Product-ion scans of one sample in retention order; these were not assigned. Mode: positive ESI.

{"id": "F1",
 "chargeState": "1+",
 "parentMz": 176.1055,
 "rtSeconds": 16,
 "msms": [[82.053, 460], [83.062, 114], [86.025, 77], [88.023, 93], [93.046, 67], [94.053, 230], [95.061, 203], [108.069, 210], [120.057, 86], [134.071, 491], [135.079, 1000], [136.085, 35], [149.097, 34], [153.091, 36], [161.084, 93], [176.106, 877]]}

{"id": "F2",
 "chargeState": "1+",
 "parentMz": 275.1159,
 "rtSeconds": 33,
 "msms": [[215.089, 1000], [216.092, 101], [240.122, 37], [259.115, 203]]}

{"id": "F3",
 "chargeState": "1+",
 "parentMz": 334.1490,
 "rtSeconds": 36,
 "msms": [[85.029, 58], [86.097, 31], [137.060, 1000], [138.063, 88], [140.068, 55], [239.149, 30], [275.086, 39], [316.137, 106], [334.147, 722]]}

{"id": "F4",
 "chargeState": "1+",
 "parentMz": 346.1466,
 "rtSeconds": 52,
 "msms": [[84.046, 7], [85.030, 33], [86.098, 28], [95.050, 6], [97.029, 9], [102.093, 24], [107.086, 6], [109.066, 8], [123.045, 8], [123.082, 7], [125.098, 31], [132.103, 13], [137.062, 7], [143.108, 32], [144.068, 28], [145.051, 11], [151.075, 201], [169.087, 14], [185.082, 10], [189.090, 28], [203.026, 28], [206.773, 6], [211.079, 66], [215.039, 36], [217.085, 28], [218.995, 6], [223.047, 11], [241.057, 8], [251.109, 8], [261.134, 11], [270.135, 7], [311.094, 9], [329.107, 7], [338.744, 6], [346.147, 1000]]}

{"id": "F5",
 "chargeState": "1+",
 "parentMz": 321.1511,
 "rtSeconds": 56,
 "msms": [[86.061, 48], [87.045, 25], [163.030, 45], [189.044, 29], [206.096, 56], [207.054, 123], [233.070, 172], [251.079, 104], [259.120, 40], [260.119, 87], [261.124, 41], [277.068, 29], [277.095, 692], [280.176, 97], [303.109, 36], [303.141, 735], [304.144, 109], [321.151, 1000]]}

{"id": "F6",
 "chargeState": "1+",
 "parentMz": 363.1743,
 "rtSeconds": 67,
 "msms": [[151.039, 63], [167.071, 38], [303.090, 162], [303.141, 1000], [304.144, 162]]}

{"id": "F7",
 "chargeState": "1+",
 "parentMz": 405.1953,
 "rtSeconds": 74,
 "msms": [[87.045, 61], [104.071, 197], [123.046, 121], [139.041, 68], [147.046, 63], [151.039, 432], [165.057, 56], [181.052, 68], [193.052, 75], [285.078, 33], [287.146, 256], [302.157, 426], [303.054, 32], [303.086, 828], [304.090, 120], [327.144, 81], [345.163, 1000], [346.168, 177], [405.195, 529]]}

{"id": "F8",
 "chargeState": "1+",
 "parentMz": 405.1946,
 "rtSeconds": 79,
 "msms": [[87.045, 36], [89.061, 32], [104.071, 120], [123.044, 72], [139.040, 41], [151.039, 202], [181.052, 32], [302.157, 433], [303.086, 462], [303.165, 43], [304.095, 59], [328.141, 44], [345.163, 1000], [346.166, 164], [347.168, 48], [405.195, 496]]}

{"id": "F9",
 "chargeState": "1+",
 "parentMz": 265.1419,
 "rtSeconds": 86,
 "msms": [[91.055, 467], [93.070, 415], [95.050, 603], [95.086, 364], [99.044, 478], [105.070, 568], [109.065, 597], [111.044, 398], [119.085, 701], [120.081, 456], [121.065, 476], [123.081, 471], [131.086, 411], [135.080, 949], [145.101, 395], [146.982, 743], [147.080, 499], [157.101, 434], [159.080, 510], [159.117, 596], [161.096, 591], [165.091, 641], [173.096, 438], [173.133, 354], [175.075, 1000], [175.112, 688], [187.112, 852], [189.127, 341], [193.088, 313], [201.127, 645], [203.106, 790], [206.154, 394], [211.111, 362], [217.122, 355], [229.122, 489], [247.133, 917]]}

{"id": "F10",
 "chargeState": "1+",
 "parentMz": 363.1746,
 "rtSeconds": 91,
 "msms": [[167.070, 96], [181.049, 70], [303.141, 1000], [304.144, 165], [347.168, 66]]}

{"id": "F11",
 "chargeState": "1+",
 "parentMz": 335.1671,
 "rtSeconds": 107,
 "msms": [[303.141, 1000], [304.144, 164], [335.167, 490]]}

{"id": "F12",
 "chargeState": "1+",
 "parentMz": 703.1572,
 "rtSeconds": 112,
 "msms": [[98.977, 64], [143.003, 37], [158.997, 110], [161.014, 44], [170.998, 44], [177.007, 66], [185.012, 62], [189.010, 46], [201.007, 50], [219.017, 128], [237.028, 97], [259.053, 41], [261.014, 49], [279.025, 161], [280.029, 33], [287.048, 42], [295.048, 55], [301.058, 72], [303.021, 73], [313.059, 80], [321.033, 51], [345.030, 60], [357.030, 51], [385.086, 49], [387.049, 33], [403.091, 125], [405.059, 34], [412.049, 96], [427.085, 75], [445.102, 36], [517.121, 70], [541.255, 33], [571.118, 85], [589.127, 80], [613.126, 74], [703.158, 1000]]}

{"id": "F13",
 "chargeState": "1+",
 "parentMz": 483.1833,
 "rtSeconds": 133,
 "msms": [[87.045, 1000], [89.060, 464], [137.060, 937], [138.063, 355], [184.073, 372], [303.087, 420], [351.141, 396]]}

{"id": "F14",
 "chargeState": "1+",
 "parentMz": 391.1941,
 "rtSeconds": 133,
 "msms": [[125.060, 33], [149.023, 816], [150.027, 81], [151.039, 32], [167.034, 89], [197.081, 25], [391.194, 1000]]}

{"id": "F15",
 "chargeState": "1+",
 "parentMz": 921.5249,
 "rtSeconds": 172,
 "msms": [[920.519, 5], [921.523, 1000]]}

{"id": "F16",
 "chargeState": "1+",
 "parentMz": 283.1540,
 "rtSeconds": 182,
 "msms": [[81.070, 154], [89.060, 147], [93.070, 175], [95.050, 302], [95.086, 212], [97.065, 175], [99.044, 746], [101.060, 375], [107.086, 176], [109.065, 223], [109.101, 142], [111.081, 138], [119.086, 192], [121.029, 207], [121.101, 130], [123.081, 155], [125.096, 131], [127.112, 135], [137.096, 282], [139.075, 134], [145.101, 137], [149.096, 155], [155.107, 194], [161.096, 148], [163.112, 188], [165.091, 162], [167.107, 158], [187.112, 127], [205.122, 489], [223.133, 732], [224.136, 133], [247.133, 579], [253.108, 154], [265.143, 1000], [266.150, 225], [283.151, 556]]}

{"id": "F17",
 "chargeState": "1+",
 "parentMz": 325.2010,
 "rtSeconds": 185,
 "msms": [[81.070, 279], [83.050, 251], [85.065, 315], [93.070, 397], [95.049, 398], [95.086, 361], [97.065, 306], [99.044, 1000], [107.086, 578], [109.065, 581], [109.101, 280], [111.081, 285], [119.086, 334], [121.101, 333], [123.080, 579], [125.060, 251], [125.096, 579], [127.075, 399], [127.112, 249], [133.101, 240], [135.080, 363], [137.060, 367], [137.096, 290], [145.101, 250], [149.096, 321], [153.091, 303], [161.096, 254], [163.075, 284], [163.111, 319], [165.091, 292], [183.101, 293], [205.122, 370], [223.132, 302], [289.184, 414], [307.195, 405], [325.204, 870]]}

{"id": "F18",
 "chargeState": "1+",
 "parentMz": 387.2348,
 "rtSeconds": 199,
 "msms": [[81.070, 27], [83.050, 20], [89.060, 27], [93.070, 27], [95.050, 27], [95.086, 32], [97.066, 26], [99.044, 44], [107.086, 35], [109.065, 36], [109.101, 19], [111.082, 35], [119.086, 22], [121.101, 22], [123.081, 38], [125.061, 19], [125.096, 42], [127.077, 22], [133.101, 19], [135.080, 24], [137.060, 34], [137.096, 23], [141.091, 21], [149.096, 19], [151.075, 18], [153.091, 30], [161.096, 26], [163.112, 33], [165.091, 34], [167.070, 35], [181.049, 27], [181.122, 24], [209.081, 20], [211.136, 26], [307.190, 23], [387.235, 1000]]}

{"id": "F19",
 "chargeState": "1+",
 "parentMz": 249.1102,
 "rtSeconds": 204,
 "msms": [[81.070, 58], [85.065, 82], [93.070, 82], [95.050, 43], [95.086, 53], [99.044, 80], [105.070, 57], [107.086, 78], [109.065, 73], [111.081, 39], [113.060, 49], [119.086, 56], [121.066, 48], [121.101, 60], [123.081, 68], [125.096, 40], [131.086, 59], [133.101, 59], [135.080, 55], [145.101, 73], [147.117, 53], [149.096, 64], [159.080, 48], [161.098, 48], [163.111, 56], [171.117, 39], [173.096, 50], [175.114, 54], [187.076, 42], [189.091, 40], [189.127, 49], [191.109, 61], [231.138, 56], [233.117, 35], [233.153, 58], [249.114, 1000]]}

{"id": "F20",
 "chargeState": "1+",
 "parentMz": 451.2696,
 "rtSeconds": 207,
 "msms": [[81.070, 30], [83.086, 38], [85.065, 32], [89.060, 94], [93.070, 47], [95.050, 46], [95.086, 39], [97.065, 32], [99.044, 60], [107.086, 49], [109.065, 54], [111.081, 42], [119.086, 30], [121.101, 36], [123.044, 33], [123.080, 51], [125.060, 31], [125.096, 63], [127.075, 31], [133.086, 63], [133.101, 35], [135.080, 39], [137.060, 65], [145.101, 30], [149.096, 49], [153.091, 37], [165.091, 50], [167.106, 32], [183.103, 31], [213.111, 27], [223.131, 28], [251.125, 35], [335.185, 58], [393.226, 54], [433.261, 52], [451.270, 1000]]}

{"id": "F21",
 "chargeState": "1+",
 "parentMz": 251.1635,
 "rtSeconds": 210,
 "msms": [[81.070, 147], [85.065, 157], [93.070, 344], [95.050, 125], [95.086, 159], [99.044, 171], [105.070, 147], [107.086, 228], [109.065, 180], [109.101, 165], [111.081, 137], [119.086, 126], [121.065, 72], [121.101, 86], [123.080, 231], [125.096, 169], [127.112, 73], [133.101, 275], [135.080, 117], [137.096, 74], [145.101, 116], [147.117, 175], [149.096, 119], [151.112, 189], [157.101, 76], [169.122, 75], [173.132, 72], [175.112, 149], [193.122, 84], [215.143, 76], [233.117, 74], [233.153, 204], [235.133, 79], [235.169, 81], [247.085, 117], [251.162, 1000]]}

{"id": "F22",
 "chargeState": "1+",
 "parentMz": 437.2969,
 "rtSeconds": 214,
 "msms": [[81.070, 22], [83.050, 13], [85.065, 19], [89.060, 13], [93.070, 22], [95.050, 26], [95.086, 32], [97.065, 19], [97.102, 14], [99.044, 31], [105.070, 13], [107.086, 33], [109.065, 33], [109.102, 18], [111.081, 17], [119.086, 17], [121.065, 14], [121.101, 12], [123.043, 12], [123.081, 32], [125.060, 15], [125.096, 32], [127.075, 19], [133.101, 18], [135.081, 17], [137.096, 15], [141.091, 13], [149.096, 19], [151.075, 16], [151.111, 13], [153.091, 19], [165.091, 16], [195.063, 13], [419.284, 36], [420.286, 16], [437.292, 1000]]}

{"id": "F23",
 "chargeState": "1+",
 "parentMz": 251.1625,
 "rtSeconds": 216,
 "msms": [[81.070, 51], [85.065, 111], [91.055, 28], [93.070, 221], [95.049, 37], [95.086, 58], [99.044, 70], [99.081, 41], [105.070, 65], [107.086, 80], [109.065, 80], [109.101, 39], [111.081, 60], [113.060, 48], [119.086, 37], [121.101, 30], [123.081, 145], [125.096, 128], [131.085, 28], [133.101, 198], [135.080, 52], [137.096, 28], [145.101, 35], [147.117, 62], [149.096, 43], [151.112, 148], [157.101, 47], [165.127, 25], [169.122, 143], [173.132, 33], [175.112, 96], [191.143, 34], [193.122, 45], [215.143, 44], [233.153, 107], [251.162, 1000]]}

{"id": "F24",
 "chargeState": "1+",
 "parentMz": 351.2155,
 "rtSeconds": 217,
 "msms": [[81.070, 105], [85.065, 76], [93.070, 125], [95.050, 87], [95.086, 140], [97.065, 78], [99.044, 195], [101.060, 395], [105.070, 71], [107.086, 134], [109.065, 120], [109.101, 82], [111.081, 82], [119.086, 86], [121.101, 99], [123.081, 131], [125.060, 92], [125.096, 103], [133.101, 86], [135.080, 96], [137.096, 72], [141.127, 135], [145.101, 77], [147.117, 91], [149.096, 135], [151.112, 76], [153.091, 85], [163.112, 69], [165.091, 90], [167.107, 102], [183.101, 171], [209.117, 128], [293.174, 160], [315.200, 81], [333.205, 168], [351.220, 1000]]}

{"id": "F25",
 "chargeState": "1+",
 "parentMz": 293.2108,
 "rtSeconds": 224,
 "msms": [[81.070, 704], [85.065, 475], [93.070, 739], [95.049, 567], [95.086, 836], [99.044, 841], [99.081, 696], [105.070, 510], [107.086, 1000], [109.065, 655], [109.101, 589], [111.081, 538], [119.086, 591], [121.101, 729], [123.080, 828], [125.060, 503], [125.096, 783], [127.075, 689], [127.112, 663], [131.085, 437], [133.101, 543], [135.080, 492], [137.096, 536], [145.101, 512], [147.116, 513], [149.096, 782], [151.111, 600], [153.091, 534], [159.117, 520], [167.106, 532], [173.132, 553], [209.117, 487], [251.106, 715], [275.205, 609], [277.184, 595], [293.215, 712]]}

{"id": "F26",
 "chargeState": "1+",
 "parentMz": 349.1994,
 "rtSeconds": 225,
 "msms": [[81.070, 39], [83.086, 38], [85.065, 29], [89.060, 56], [93.070, 44], [95.049, 30], [95.086, 45], [99.044, 68], [101.060, 32], [107.086, 47], [109.065, 38], [111.081, 29], [119.086, 30], [123.081, 42], [125.096, 75], [133.062, 31], [133.086, 33], [133.101, 30], [135.080, 35], [149.096, 45], [163.074, 28], [167.107, 31], [175.073, 57], [183.101, 43], [189.127, 34], [190.096, 33], [195.125, 31], [205.122, 29], [209.120, 37], [223.133, 29], [233.115, 34], [291.162, 32], [293.174, 29], [315.201, 34], [333.211, 68], [349.198, 1000]]}

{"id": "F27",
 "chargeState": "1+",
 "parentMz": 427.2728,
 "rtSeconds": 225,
 "msms": [[81.070, 552], [83.050, 548], [85.065, 371], [89.060, 575], [93.070, 1000], [95.051, 508], [95.086, 539], [97.065, 486], [97.103, 306], [99.044, 782], [99.081, 304], [105.070, 363], [107.086, 839], [109.065, 702], [109.101, 454], [111.082, 331], [119.086, 402], [121.101, 420], [123.044, 662], [123.081, 494], [125.096, 848], [127.077, 423], [127.113, 319], [133.101, 629], [135.080, 315], [137.096, 344], [139.075, 304], [147.117, 377], [149.096, 344], [151.111, 389], [153.091, 305], [163.112, 413], [165.091, 323], [183.102, 301], [197.153, 311], [275.127, 716]]}

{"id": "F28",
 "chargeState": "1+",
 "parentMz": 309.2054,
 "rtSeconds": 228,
 "msms": [[81.070, 372], [85.065, 385], [93.070, 487], [95.086, 446], [97.065, 306], [99.044, 780], [99.081, 465], [105.070, 343], [107.086, 624], [109.065, 480], [109.101, 557], [111.081, 334], [119.086, 333], [121.101, 458], [123.080, 701], [125.096, 657], [127.075, 278], [127.112, 591], [133.101, 381], [135.080, 336], [137.096, 285], [145.101, 266], [147.117, 274], [149.096, 404], [151.112, 359], [153.091, 272], [155.106, 288], [163.112, 430], [167.070, 476], [205.122, 524], [223.132, 446], [273.189, 323], [275.204, 338], [291.194, 769], [293.215, 321], [309.209, 1000]]}

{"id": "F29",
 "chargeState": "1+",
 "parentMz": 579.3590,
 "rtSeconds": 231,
 "msms": [[81.070, 46], [83.050, 35], [89.060, 82], [93.070, 47], [95.049, 47], [95.086, 43], [97.065, 39], [99.045, 44], [105.070, 32], [107.086, 63], [109.065, 42], [109.102, 34], [111.081, 36], [119.086, 36], [123.081, 57], [125.096, 81], [133.086, 40], [135.080, 37], [137.060, 51], [149.096, 47], [151.039, 34], [151.075, 41], [153.054, 33], [163.114, 34], [167.070, 73], [181.049, 51], [191.070, 44], [227.127, 33], [266.209, 42], [437.250, 41], [463.269, 76], [465.286, 40], [521.312, 55], [561.346, 43], [563.362, 35], [579.358, 1000]]}

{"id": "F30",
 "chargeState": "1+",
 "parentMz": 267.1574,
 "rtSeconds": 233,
 "msms": [[81.070, 113], [85.065, 65], [93.070, 110], [95.050, 77], [95.086, 119], [97.065, 90], [99.044, 115], [99.081, 76], [105.070, 60], [107.086, 127], [109.065, 89], [109.101, 79], [111.081, 86], [119.086, 72], [121.101, 111], [123.080, 113], [125.060, 65], [125.096, 73], [133.101, 81], [135.080, 61], [139.112, 76], [145.101, 72], [147.117, 72], [149.096, 71], [149.132, 66], [163.112, 60], [167.107, 71], [183.101, 71], [191.107, 67], [209.120, 157], [231.138, 78], [233.153, 76], [249.152, 131], [249.188, 68], [251.163, 63], [267.156, 1000]]}

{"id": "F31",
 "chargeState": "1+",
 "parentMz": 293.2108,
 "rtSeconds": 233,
 "msms": [[81.070, 792], [83.086, 380], [93.070, 888], [95.049, 507], [95.086, 1000], [97.102, 392], [99.044, 826], [99.081, 625], [105.070, 592], [107.086, 955], [109.065, 607], [109.101, 692], [111.082, 428], [119.086, 683], [121.103, 674], [123.081, 797], [125.096, 766], [127.077, 406], [127.112, 586], [131.086, 396], [133.101, 681], [135.080, 477], [135.117, 479], [137.098, 461], [145.103, 438], [147.117, 594], [149.096, 623], [151.112, 803], [155.106, 375], [159.117, 431], [163.112, 425], [165.091, 382], [275.205, 714], [277.184, 406], [277.221, 895], [293.215, 735]]}

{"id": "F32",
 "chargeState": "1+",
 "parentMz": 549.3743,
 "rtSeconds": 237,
 "msms": [[81.070, 413], [83.086, 346], [89.060, 299], [93.070, 377], [95.050, 455], [95.086, 377], [99.044, 489], [107.086, 599], [109.065, 437], [109.102, 321], [111.081, 415], [121.101, 324], [123.080, 517], [125.096, 1000], [133.101, 347], [135.080, 307], [137.060, 391], [141.091, 335], [143.107, 297], [149.096, 356], [151.075, 343], [165.090, 452], [167.070, 404], [184.073, 956], [189.113, 362], [227.126, 404], [245.138, 318], [249.145, 323], [251.125, 375], [265.139, 298], [309.167, 356], [335.182, 861], [393.229, 332], [435.234, 685], [493.278, 396], [533.308, 440]]}

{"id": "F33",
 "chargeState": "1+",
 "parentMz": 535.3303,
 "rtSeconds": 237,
 "msms": [[81.070, 43], [85.065, 37], [93.070, 47], [95.050, 52], [95.086, 49], [97.065, 35], [97.102, 32], [99.044, 47], [107.086, 66], [109.065, 55], [109.101, 34], [111.081, 37], [123.081, 43], [125.060, 33], [125.096, 84], [127.112, 30], [133.101, 34], [135.081, 36], [137.060, 89], [149.096, 44], [151.075, 34], [153.091, 33], [161.096, 33], [163.112, 32], [165.091, 37], [167.070, 40], [227.127, 49], [251.125, 42], [309.167, 67], [335.182, 40], [379.209, 36], [387.201, 52], [419.244, 51], [477.286, 47], [517.317, 51], [535.328, 1000]]}

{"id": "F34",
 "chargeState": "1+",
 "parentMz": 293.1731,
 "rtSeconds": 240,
 "msms": [[81.070, 299], [85.066, 173], [93.070, 444], [95.050, 190], [95.086, 402], [97.065, 210], [99.044, 448], [99.081, 308], [105.070, 257], [107.086, 426], [109.065, 309], [109.101, 292], [111.081, 261], [119.087, 275], [121.101, 277], [123.043, 409], [123.081, 393], [125.060, 184], [125.098, 272], [127.112, 279], [133.101, 272], [135.080, 245], [135.117, 176], [137.096, 192], [145.101, 185], [147.117, 315], [149.096, 274], [151.112, 229], [155.107, 209], [159.117, 235], [183.101, 257], [189.127, 177], [235.131, 192], [275.168, 218], [275.205, 240], [293.177, 1000]]}

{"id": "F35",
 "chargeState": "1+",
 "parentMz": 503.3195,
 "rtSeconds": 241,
 "msms": [[81.070, 13], [83.051, 10], [83.086, 11], [85.066, 9], [89.060, 10], [93.070, 13], [95.050, 14], [95.086, 15], [97.065, 10], [97.102, 10], [99.044, 23], [107.086, 23], [109.066, 15], [109.101, 12], [111.081, 15], [119.087, 12], [121.101, 11], [123.081, 14], [125.096, 27], [127.075, 9], [133.101, 13], [135.080, 11], [137.060, 12], [137.096, 9], [143.107, 9], [145.101, 10], [149.096, 14], [151.077, 9], [153.091, 14], [163.114, 9], [165.093, 9], [167.107, 9], [189.114, 10], [227.127, 17], [245.142, 9], [503.319, 1000]]}

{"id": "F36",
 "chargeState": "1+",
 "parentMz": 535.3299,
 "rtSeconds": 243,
 "msms": [[81.070, 42], [83.050, 39], [83.086, 49], [93.070, 55], [95.050, 62], [95.086, 61], [97.065, 46], [97.102, 37], [99.044, 61], [105.070, 38], [107.086, 85], [109.065, 59], [109.101, 53], [111.081, 52], [119.086, 51], [121.101, 47], [123.081, 60], [125.096, 121], [133.101, 44], [135.080, 58], [137.060, 90], [143.107, 35], [149.096, 49], [151.112, 39], [153.091, 44], [163.112, 39], [175.098, 43], [189.113, 42], [213.114, 49], [227.127, 60], [335.182, 57], [393.226, 40], [401.217, 89], [477.285, 50], [517.321, 55], [535.329, 1000]]}

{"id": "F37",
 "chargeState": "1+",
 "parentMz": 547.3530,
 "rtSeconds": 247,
 "msms": [[81.070, 34], [83.050, 28], [85.065, 25], [89.061, 20], [93.070, 36], [95.050, 33], [95.087, 42], [97.065, 24], [97.101, 20], [99.046, 36], [105.070, 21], [107.086, 47], [109.065, 32], [109.101, 21], [111.081, 22], [119.086, 23], [121.101, 23], [123.080, 34], [125.060, 20], [125.096, 61], [127.077, 22], [133.086, 20], [133.103, 29], [135.082, 25], [137.059, 22], [143.106, 21], [149.096, 28], [151.075, 24], [153.091, 24], [163.112, 21], [165.091, 23], [189.114, 21], [227.131, 24], [333.172, 21], [335.182, 22], [547.347, 1000]]}

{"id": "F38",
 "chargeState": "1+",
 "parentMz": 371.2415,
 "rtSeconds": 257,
 "msms": [[79.055, 53], [81.070, 114], [83.050, 43], [83.086, 72], [85.065, 62], [89.060, 55], [91.055, 42], [93.070, 87], [95.050, 50], [95.086, 114], [97.065, 105], [97.102, 78], [99.045, 62], [99.081, 63], [107.086, 100], [109.066, 68], [109.101, 122], [111.081, 77], [119.086, 44], [121.101, 67], [123.081, 68], [125.096, 118], [135.081, 44], [137.061, 47], [137.096, 46], [151.112, 68], [153.129, 43], [155.107, 42], [155.143, 144], [167.070, 65], [167.106, 52], [169.122, 76], [171.138, 46], [177.057, 50], [186.221, 88], [371.240, 1000]]}

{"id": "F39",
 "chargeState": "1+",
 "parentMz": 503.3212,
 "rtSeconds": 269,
 "msms": [[79.056, 13], [81.070, 35], [83.050, 15], [83.086, 14], [85.065, 15], [89.060, 22], [91.056, 13], [93.070, 22], [95.051, 19], [95.086, 36], [97.065, 20], [99.044, 26], [99.081, 13], [105.070, 18], [107.086, 40], [109.065, 30], [109.101, 32], [111.081, 20], [119.086, 19], [121.101, 21], [123.082, 20], [125.096, 36], [127.113, 14], [133.101, 25], [135.081, 22], [137.098, 13], [143.106, 17], [145.103, 17], [147.117, 15], [149.096, 25], [151.112, 13], [153.091, 17], [163.111, 17], [167.106, 15], [227.131, 15], [503.319, 1000]]}

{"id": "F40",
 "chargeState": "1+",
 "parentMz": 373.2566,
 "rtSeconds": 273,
 "msms": [[81.071, 30], [83.050, 15], [83.087, 28], [85.066, 16], [91.055, 16], [93.070, 37], [95.049, 16], [95.086, 42], [97.065, 19], [97.101, 21], [99.044, 22], [99.081, 17], [101.060, 14], [105.070, 15], [107.086, 37], [109.065, 23], [109.101, 34], [111.081, 22], [119.087, 20], [121.101, 25], [123.081, 28], [123.117, 14], [125.096, 38], [127.112, 14], [133.101, 22], [135.080, 15], [137.098, 19], [147.119, 14], [149.096, 20], [151.112, 27], [155.108, 15], [167.107, 17], [183.101, 44], [293.216, 21], [311.191, 28], [373.256, 1000]]}

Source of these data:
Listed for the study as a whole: Homo sapiens, environmental samples
MS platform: Orbitrap (Q-Exactive)
Study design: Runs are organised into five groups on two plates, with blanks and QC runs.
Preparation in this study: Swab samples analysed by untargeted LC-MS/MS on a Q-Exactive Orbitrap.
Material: swab
Repository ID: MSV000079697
